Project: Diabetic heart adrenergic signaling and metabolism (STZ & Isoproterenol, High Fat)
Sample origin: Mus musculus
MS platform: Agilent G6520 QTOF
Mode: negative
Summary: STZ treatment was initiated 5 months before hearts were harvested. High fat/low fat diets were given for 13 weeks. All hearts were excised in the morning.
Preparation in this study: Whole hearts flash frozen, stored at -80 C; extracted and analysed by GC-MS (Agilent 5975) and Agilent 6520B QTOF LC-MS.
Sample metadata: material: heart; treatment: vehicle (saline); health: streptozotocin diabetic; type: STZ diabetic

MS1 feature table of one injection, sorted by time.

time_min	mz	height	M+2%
19.35	134.891	8.5e2	-
19.35	116.955	8.4e2	-
19.37	410.950	1.7e3	-
19.37	587.093	1.6e3	-
19.37	351.045	1.4e3	-
19.37	1035.983	1.3e3	-
19.37	530.059	1.0e3	-
19.37	252.949	9.9e2	-
19.37	522.897	9.6e2	-
19.38	438.969	1.1e3	-
19.38	156.936	1.1e3	-
19.38	424.963	1.1e3	-
19.38	354.948	8.4e2	-
19.40	422.998	2.2e3	-
19.42	192.982	3.4e3	-
19.42	391.561	1.8e3	-
19.42	198.992	1.4e3	-
19.42	464.908	8.6e2	-
19.43	248.975	3.6e3	-
19.43	212.955	3.5e3	-
19.43	208.937	2.1e3	-
19.43	404.928	2.1e3	-
19.43	364.989	1.1e3	-
19.43	243.027	9.9e2	-
19.43	529.084	8.3e2	-
19.45	822.082	2.2e3	-
19.45	290.933	1.4e3	-
19.47	807.106	2.0e3	-
19.47	437.052	1.5e3	-
19.47	495.050	1.4e3	-
19.48	111.004	1.8e3	-
19.48	194.902	1.7e3	-
19.48	129.017	1.2e3	-
19.48	282.244	1.1e3	-
19.48	310.897	1.0e3	-
19.48	256.228	9.6e2	-
19.50	173.000	3.8e3	-
19.50	431.024	8.1e2	-
19.52	234.914	2.1e3	-
19.52	519.035	1.7e3	-
19.53	489.026	1.9e3	-
19.53	231.011	1.5e3	-
19.55	481.026	3.0e3	-
19.55	316.968	9.0e2	-
19.55	489.261	8.4e2	-
19.57	332.976	1.2e3	-
19.57	311.003	8.2e2	-
19.58	266.080	1.0e3	-
19.60	168.983	9.6e2	-
19.62	134.042	3.3e3	-
19.62	206.061	2.9e3	-
19.62	194.901	2.1e3	-
19.62	234.912	1.7e3	-
19.62	272.876	1.1e3	-
19.63	267.931	1.6e3	-
19.63	173.951	1.2e3	-
19.63	247.037	1.2e3	-
19.63	344.907	1.1e3	-
19.65	188.956	3.8e3	-
19.65	248.923	1.8e3	-
19.65	564.037	1.5e3	-
19.65	174.943	1.3e3	-
19.65	404.875	1.1e3	-
19.65	434.286	9.3e2	-
19.65	327.900	8.8e2	-
19.65	480.055	8.6e2	-
19.67	326.901	4.3e3	-
19.67	324.937	2.0e3	-
19.67	134.908	1.9e3	-
19.67	435.055	1.7e3	-
19.67	275.014	1.1e3	-
19.67	268.926	1.1e3	-
19.67	396.854	9.3e2	-
19.68	309.093	4.5e3	-
19.68	118.937	3.4e3	-
19.68	252.907	3.1e3	-
19.68	513.030	1.7e3	-
19.70	747.048	8.8e2	-
19.72	322.035	3.5e3	-
19.72	731.073	2.1e3	25
19.72	138.934	1.0e3	-
19.73	236.015	4.3e3	-
19.75	661.109	2.3e3	25
19.75	478.971	1.6e3	-
19.75	295.084	1.5e3	-
19.75	400.996	1.3e3	-
19.75	338.036	1.0e3	-
19.75	314.958	9.2e2	-
19.77	655.090	4.3e3	-
19.77	935.156	1.0e3	-
19.77	677.073	9.5e2	-
19.78	504.063	2.2e3	-
19.78	345.000	1.1e3	-
19.78	116.954	1.0e3	-
19.80	272.080	3.8e3	-
19.80	671.063	3.5e3	23
19.80	171.061	2.0e3	-
19.80	386.025	1.8e3	-
19.80	338.042	1.0e3	-
19.80	693.045	8.9e2	-
